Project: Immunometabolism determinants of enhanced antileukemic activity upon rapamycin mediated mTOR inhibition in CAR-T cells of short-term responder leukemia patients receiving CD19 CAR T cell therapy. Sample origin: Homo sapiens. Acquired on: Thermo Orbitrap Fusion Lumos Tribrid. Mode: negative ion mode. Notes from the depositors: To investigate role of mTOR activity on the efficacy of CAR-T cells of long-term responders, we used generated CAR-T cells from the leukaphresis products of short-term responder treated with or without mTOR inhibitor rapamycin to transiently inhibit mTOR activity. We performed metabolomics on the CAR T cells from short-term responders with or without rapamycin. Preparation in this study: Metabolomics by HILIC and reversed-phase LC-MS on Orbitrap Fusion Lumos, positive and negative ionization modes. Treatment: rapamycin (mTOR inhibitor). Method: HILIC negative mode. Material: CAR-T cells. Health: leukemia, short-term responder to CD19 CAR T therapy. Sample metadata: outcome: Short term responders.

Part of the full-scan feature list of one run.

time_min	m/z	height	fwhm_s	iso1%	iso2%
1.23	120.057	6.6e4	10	-	-
1.23	243.968	5.4e4	5	-	-
1.24	142.944	2.4e5	7	-	-
1.24	194.130	5.6e4	7	-	-
1.24	242.960	4.3e4	5	-	-
1.25	154.099	3.3e5	10	-	-
1.25	271.963	1.8e5	8	-	-
1.25	273.979	1.5e5	6	-	-
1.25	215.015	5.9e4	21	-	-
1.25	272.969	5.8e4	7	-	-
1.26	125.900	1.1e5	7	-	-
1.26	127.897	4.3e4	3	-	-
1.27	123.902	2.6e5	10	-	-
1.27	136.892	2.4e5	7	-	-
1.27	259.999	2.1e5	10	-	-
1.27	147.947	1.4e5	14	-	-
1.27	149.945	6.7e4	13	-	-
1.27	103.957	4.8e4	20	-	-
1.28	135.895	8.6e4	6	-	-
1.29	128.950	2.5e5	9	-	-
1.29	113.926	1.2e5	9	-	-
1.29	117.919	7.1e4	8	-	-
1.29	116.933	5.0e4	7	-	-
1.29	359.925	4.4e4	5	-	-
1.30	290.969	4.6e5	8	13	-
1.30	116.921	2.9e5	10	-	-
1.30	98.939	2.9e5	10	-	-
1.30	102.932	1.8e5	9	-	-
1.30	217.003	1.2e5	12	-	-
1.30	432.954	1.0e5	19	35	-
1.30	687.546	9.7e4	4	-	-
1.30	369.997	7.6e4	23	-	-
1.30	737.537	6.4e4	5	-	-
1.30	114.921	5.8e4	18	-	-
1.30	759.568	4.9e4	2	-	-
1.30	733.551	4.5e4	2	-	-
1.30	404.016	4.4e4	3	-	-
1.30	161.046	4.3e4	10	-	-
1.31	263.950	4.3e5	19	8	-
1.31	305.987	4.7e4	11	-	-
1.31	197.004	4.5e4	5	-	-
1.31	242.007	4.4e4	6	-	-
1.32	263.940	3.7e5	17	18	-
1.32	146.966	4.8e4	6	-	-
1.32	449.150	4.7e4	5	-	-
1.32	283.963	4.2e4	10	-	-
1.32	124.040	4.1e4	9	-	-
1.33	108.996	9.1e4	8	-	-
1.33	214.988	6.5e4	14	-	-
1.33	212.911	4.9e4	7	-	-
1.34	113.989	4.3e5	3	-	-
1.34	196.994	1.9e5	19	-	-
1.34	248.080	1.7e5	7	-	-
1.34	327.233	8.2e4	6	-	-
1.34	156.991	8.1e4	21	-	-
1.34	180.042	5.9e4	21	-	-
1.34	485.000	5.6e4	12	-	-
1.34	143.991	5.0e4	5	-	-
1.35	120.017	9.7e4	18	-	-
1.35	223.798	9.2e4	11	-	-
1.35	88.015	7.7e4	22	-	-
1.35	221.801	7.1e4	11	-	-
1.35	210.884	6.1e4	6	-	-
1.35	136.863	5.8e4	21	-	-
1.35	109.041	4.8e4	21	-	-
1.35	194.989	4.4e4	10	-	-
1.35	242.104	4.3e4	19	-	-
1.36	172.958	2.8e5	16	-	-
1.36	169.017	1.8e5	10	-	-
1.36	417.211	9.6e4	6	33	-
1.36	197.093	4.8e4	8	-	-
1.36	144.067	4.6e4	17	-	-
1.37	160.937	8.3e4	5	-	-
1.37	221.031	7.3e4	17	-	-
1.37	253.217	6.9e4	21	-	-
1.37	396.278	5.2e4	11	-	-
1.37	248.582	4.7e4	7	-	-
1.37	232.979	4.3e4	4	-	-
1.38	110.976	2.2e5	8	-	-
1.38	114.990	1.1e5	21	-	-
1.38	323.961	8.0e4	19	-	-
1.38	762.509	5.6e4	7	-	-
1.38	269.085	5.4e4	3	-	-
1.38	242.498	5.3e4	5	-	-
1.38	172.106	4.7e4	9	-	-
1.38	268.130	4.5e4	9	-	-
1.38	393.172	4.4e4	3	-	-
1.39	199.007	4.7e5	7	10	-
1.39	114.936	1.5e5	8	-	-
1.39	76.970	1.4e5	19	-	-
1.39	116.933	1.0e5	9	-	-
1.39	613.542	8.5e4	9	-	-
1.39	120.020	6.8e4	18	-	-
1.39	641.573	6.8e4	15	-	-
1.39	255.220	5.2e4	8	-	-
1.40	236.096	4.2e5	5	11	-
1.40	136.991	1.3e5	19	-	-
1.40	255.070	7.2e4	5	-	-
1.40	180.038	4.4e4	3	-	-
1.40	395.389	4.4e4	7	-	-
1.40	512.245	4.4e4	9	-	-
1.41	112.990	2.8e5	6	-	-
1.41	112.990	2.0e5	9	-	-
1.41	112.988	2.0e5	2	-	-
1.41	242.013	1.3e5	4	-	-
1.41	323.169	9.1e4	11	-	-
1.41	112.993	7.2e4	6	-	-
1.41	255.247	6.4e4	11	-	-
1.41	88.988	6.4e4	14	-	-
1.41	183.012	5.6e4	6	-	-
1.41	255.247	5.4e4	7	-	-
1.41	118.918	4.9e4	16	-	-
1.41	353.179	4.1e4	3	-	-
1.42	156.001	1.1e5	21	-	-
1.42	283.138	1.1e5	5	-	-
1.42	156.999	8.9e4	19	-	-
1.42	337.185	4.5e4	6	-	-
1.42	180.034	1.1e5	10	-	-
1.42	255.088	1.1e5	5	-	-
1.42	256.961	9.1e4	16	-	-
1.42	309.153	6.9e4	14	-	-
1.42	201.150	4.1e4	3	-	-
1.43	244.976	1.6e5	5	-	-
1.43	269.122	1.1e5	7	-	-
1.43	129.031	8.5e4	22	-	-
1.43	166.015	6.4e4	7	-	-
1.43	288.029	6.0e4	9	-	-
1.43	215.165	4.1e4	5	-	-
1.44	121.014	6.4e4	18	-	-
1.45	227.038	1.3e5	6	-	-
1.45	146.966	8.5e4	4	-	-
1.45	339.164	6.8e4	10	-	-
1.45	653.302	6.1e4	6	-	-
1.46	491.359	3.0e5	8	29	-
1.46	255.197	2.0e5	11	-	-
1.46	161.914	7.9e4	6	-	-
1.46	239.067	6.5e4	24	-	-
1.46	467.314	5.7e4	9	-	-
1.46	181.992	5.3e4	8	-	-
1.46	287.959	5.0e4	4	-	-
1.46	295.137	4.6e4	5	-	-
1.47	160.937	1.9e5	6	-	-
1.47	122.976	9.4e4	12	-	-
1.47	131.035	8.5e4	13	-	-
1.47	143.991	5.5e4	5	-	-
1.47	255.106	5.5e4	8	-	-
1.47	133.014	5.2e4	13	-	-
1.47	224.166	5.1e4	5	-	-
1.48	171.012	1.3e5	5	-	-
1.48	157.123	1.2e5	11	-	-
1.49	241.181	2.2e5	10	15	-
1.49	257.176	1.6e5	5	-	-
1.49	232.925	1.4e5	17	-	-
1.49	287.970	9.4e4	5	-	-
1.49	325.148	7.8e4	12	-	-
1.50	160.937	1.6e5	4	-	-
1.50	311.133	4.8e4	11	-	-
1.50	196.025	4.6e4	5	-	-
1.51	227.165	3.1e5	8	-	-
1.51	187.061	6.5e4	24	-	-
1.51	112.040	5.5e4	27	-	-
1.51	264.940	5.4e4	6	-	-
1.51	288.029	5.0e4	10	-	-
1.51	115.026	4.6e4	7	-	-
1.51	96.009	4.3e4	87	-	-
1.51	105.016	4.1e4	5	-	-
1.52	365.267	2.2e5	17	28	-
1.52	137.036	9.2e4	10	-	-
1.52	128.035	8.1e4	22	-	-
1.52	283.279	7.1e4	16	-	-
1.52	215.051	5.5e4	11	-	-
1.52	124.991	5.1e4	5	-	-
1.52	137.028	4.4e4	17	-	-
1.52	80.917	4.1e4	8	-	-
1.53	249.150	2.2e5	6	-	-
1.53	337.236	1.7e5	16	-	-
1.53	265.947	1.2e5	22	-	-
1.53	452.411	1.2e5	7	-	-
1.53	257.947	1.1e5	215	-	-
1.53	203.973	1.1e5	31	-	-
1.53	405.268	9.7e4	11	-	-
1.53	116.924	8.9e4	12	-	-
1.53	143.108	8.7e4	15	-	-
1.53	204.973	6.9e4	10	-	-
1.53	98.949	6.2e4	24	-	-
1.53	353.342	5.8e4	16	-	-
1.53	130.957	5.4e4	17	-	-
1.53	424.380	5.3e4	5	-	-
1.53	236.125	5.0e4	7	-	-
1.54	213.023	2.4e5	9	-	-
1.54	166.994	1.2e5	45	-	-
1.54	223.134	8.4e4	19	-	-
1.54	173.004	8.4e4	17	-	-
1.54	285.244	8.4e4	7	-	-
1.54	381.374	5.7e4	19	-	-
1.54	311.259	4.9e4	9	-	-
1.54	238.145	4.9e4	17	-	-
1.54	260.997	4.7e4	22	-	-
1.54	339.291	4.6e4	17	-	-
1.55	112.015	1.7e5	18	-	-
1.55	116.010	1.2e5	18	-	-
1.55	100.926	8.0e4	14	-	-
1.55	112.004	6.5e4	18	-	-
1.55	96.960	5.1e4	17	-	-
1.55	208.984	5.0e4	25	-	-
1.56	118.927	4.3e5	13	-	-
1.56	379.252	3.8e5	14	22	-
1.56	265.148	3.5e5	17	-	-
1.56	241.996	3.4e5	5	19	-
1.56	99.020	3.3e5	7	-	-
1.56	311.296	3.1e5	15	23	-
1.56	227.973	3.0e5	71	-	-
1.56	248.973	2.8e5	56	-	-
1.56	352.213	2.6e5	18	37	-
1.56	114.936	2.5e5	4	-	-
1.56	113.994	1.6e5	21	-	-
1.56	248.080	1.4e5	7	-	-
1.56	242.995	1.2e5	6	-	-
1.56	328.168	1.1e5	7	-	-
1.56	143.035	8.0e4	8	-	-
1.56	339.327	7.6e4	17	-	-
1.56	295.228	7.2e4	12	-	-
1.56	275.166	6.6e4	11	-	-
1.56	88.004	6.5e4	19	-	-
1.56	139.015	5.9e4	20	-	-
1.56	94.995	5.9e4	19	-	-
1.56	411.348	5.4e4	5	-	-
1.56	329.234	4.9e4	6	-	-
1.56	246.984	4.9e4	23	-	-
1.56	341.233	4.3e4	3	-	-
1.56	78.919	4.3e4	3	-	-
1.56	363.254	4.1e4	3	-	-
1.57	281.249	4.1e5	20	18	28
1.57	351.221	2.6e5	8	-	-
1.57	241.217	2.4e5	6	-	-
1.57	127.040	1.8e5	4	-	-
1.57	199.170	1.5e5	7	-	-
1.57	292.192	1.4e5	18	-	-
1.57	191.108	1.3e5	23	-	-
1.57	135.971	1.1e5	19	-	-
1.57	297.280	1.0e5	15	-	-
1.57	367.358	1.0e5	18	-	-
1.57	71.999	1.0e5	49	-	-
1.57	126.905	8.5e4	9	-	-
1.57	207.139	8.1e4	18	-	-
1.57	146.025	8.0e4	18	-	-
1.57	337.311	7.6e4	17	-	-
1.57	83.050	7.6e4	4	-	-
1.57	171.139	7.5e4	13	-	-
1.57	279.233	7.1e4	18	-	-
1.57	72.000	6.9e4	31	-	-
1.57	185.155	6.8e4	12	-	-
1.57	421.299	6.5e4	6	-	-
1.57	403.289	5.9e4	12	-	-
1.57	150.002	5.8e4	17	-	-
1.57	168.030	5.6e4	22	-	-
1.57	222.077	5.4e4	26	-	-
1.57	237.150	5.4e4	19	-	-
1.57	70.816	4.2e4	14	-	-
1.58	249.186	2.8e5	3	-	-
1.58	288.988	2.3e5	15	-	-
1.58	257.212	1.9e5	5	-	-
1.58	228.981	1.8e5	36	-	-
1.58	226.145	1.4e5	10	-	-
1.58	371.066	1.2e5	15	-	-
1.58	269.176	1.1e5	8	-	-
1.58	241.108	1.0e5	17	-	-
1.58	129.092	9.4e4	3	-	-
1.58	213.186	8.7e4	18	-	-
1.58	234.150	8.4e4	3	-	-
1.58	411.239	7.8e4	10	-	-
1.58	325.202	6.2e4	5	-	-
1.58	278.987	6.2e4	24	-	-
1.58	299.186	6.1e4	12	-	-
1.58	375.257	5.6e4	7	-	-
1.59	299.026	3.5e5	5	23	12
1.59	235.121	3.4e5	16	-	-
1.59	193.160	3.3e5	3	-	-
1.59	241.145	2.6e5	5	-	-
1.59	310.202	2.3e5	4	-	-
1.59	114.949	1.8e5	18	-	-
1.59	132.992	1.7e5	20	-	-
1.59	311.223	1.7e5	3	-	-
1.59	788.524	1.6e5	5	58	-
1.59	764.524	1.6e5	9	42	-
1.59	155.071	1.6e5	10	-	-
1.59	786.509	1.4e5	6	46	-
1.59	738.509	1.4e5	9	35	-
1.59	211.098	1.4e5	3	-	-
1.59	201.113	1.3e5	4	-	-
1.59	313.239	1.3e5	6	-	-
1.59	790.539	1.3e5	7	45	-
1.59	762.509	1.2e5	4	33	-
1.59	211.134	1.2e5	10	-	-
1.59	346.260	1.1e5	11	-	-
1.59	113.061	1.1e5	17	-	-
1.59	179.071	1.1e5	21	-	-
1.59	193.087	1.0e5	9	-	-
1.59	247.170	9.8e4	4	-	-
1.59	295.155	9.7e4	4	-	-
1.59	369.301	8.6e4	4	-	-
1.59	197.118	8.4e4	5	-	-
1.59	225.150	8.0e4	10	-	-
1.59	165.056	7.9e4	19	-	-
1.59	279.161	7.7e4	5	-	-
1.59	319.231	7.5e4	10	-	-
1.59	317.161	7.1e4	15	-	-
1.59	291.160	7.0e4	5	-	-
1.59	221.082	6.9e4	14	-	-
1.59	333.156	6.7e4	9	-	-
1.59	308.187	6.5e4	8	-	-
1.59	299.044	6.4e4	24	-	-
1.59	149.024	6.2e4	14	-	-
1.59	265.181	6.2e4	5	-	-
1.59	327.254	6.2e4	4	-	-
1.59	489.213	6.1e4	4	-	-
1.59	463.328	6.0e4	10	-	-
1.59	271.155	5.9e4	5	-	-
1.59	274.181	5.9e4	17	-	-
1.59	225.113	5.9e4	11	-	-
1.59	241.039	5.4e4	17	-	-
1.59	192.116	5.2e4	5	-	-
1.59	278.176	5.2e4	10	-	-
1.59	251.165	5.1e4	5	-	-
1.59	302.010	5.1e4	86	-	-
1.59	239.165	4.9e4	5	-	-
1.59	285.171	4.8e4	9	-	-
1.59	125.097	4.2e4	17	-	-
1.59	197.082	4.1e4	67	-	-
1.60	201.958	4.5e5	6	-	-
1.60	290.176	2.5e5	6	-	-
1.60	115.076	2.3e5	5	-	-
1.60	243.196	2.3e5	3	-	-
1.60	98.025	2.1e5	16	-	-
1.60	99.045	1.4e5	19	-	-
1.60	206.155	1.3e5	22	-	-
1.60	184.992	1.2e5	9	-	-
1.60	168.103	8.3e4	2	-	-
1.60	329.153	7.3e4	2	-	-
1.60	375.179	7.1e4	3	-	-
1.60	283.101	6.9e4	8	-	-
1.61	291.989	2.6e5	6	-	-
1.61	112.990	1.8e5	15	-	-
1.61	341.270	8.5e4	5	-	-
1.61	281.060	6.8e4	3	-	-
1.62	220.147	3.0e5	4	-	-
1.62	291.200	2.2e5	5	-	-
1.62	227.129	1.9e5	5	-	-
1.62	305.216	1.6e5	6	-	-
1.62	407.169	9.2e4	3	-	-
1.62	269.085	8.1e4	5	-	-
1.62	712.493	6.8e4	26	-	-
1.62	283.963	4.9e4	15	-	-
1.63	180.034	3.2e5	11	-	-
1.63	327.164	2.6e5	3	-	-
1.63	229.181	1.9e5	4	-	-
1.63	341.179	1.7e5	5	-	-
1.63	270.171	1.3e5	3	-	-
1.63	112.972	1.1e5	3	-	-
1.63	71.014	1.0e5	6	-	-
1.63	112.981	9.8e4	10	-	-
1.63	255.070	9.7e4	3	-	-
1.63	226.109	9.3e4	5	-	-
1.63	79.957	8.1e4	8	-	-
1.63	95.952	4.5e4	4	-	-
1.63	157.087	4.5e5	7	9	-
1.63	253.145	4.2e5	4	14	-
1.63	653.303	3.4e5	3	36	-
1.63	209.155	3.2e5	4	12	-
1.63	215.165	2.3e5	3	-	-
1.63	273.127	2.2e5	6	29	-
1.63	185.028	2.2e5	3	-	-
1.63	313.148	1.4e5	3	-	-
1.63	160.911	1.4e5	26	-	-
1.63	213.113	1.3e5	6	-	-
1.63	285.207	1.1e5	6	-	-
1.63	255.033	9.0e4	5	-	-
1.63	183.139	7.5e4	2	-	-
1.63	372.167	6.5e4	6	-	-
1.63	181.026	6.1e4	6	-	-
1.63	158.933	6.0e4	7	-	-
1.63	509.146	5.9e4	2	-	-
1.63	269.049	5.9e4	3	-	-
1.63	329.160	5.6e4	7	-	-
1.63	256.156	5.5e4	3	-	-
1.63	258.864	4.4e4	9	-	-
1.63	153.982	4.1e4	3	-	-
1.63	144.992	4.1e4	16	-	-
1.63	112.993	4.0e4	15	-	-
1.64	129.019	3.5e5	16	-	-
1.64	167.020	2.8e5	3	-	-
1.64	171.012	2.8e5	3	-	-
1.64	201.150	1.5e5	4	-	-
1.64	137.024	1.3e5	8	-	-
1.64	315.254	1.2e5	4	-	-
1.64	112.990	1.2e5	19	-	-
1.64	166.099	1.1e5	3	-	-
1.64	355.188	1.0e5	4	-	-
1.64	122.976	1.0e5	4	-	-
1.64	149.061	9.1e4	8	-	-
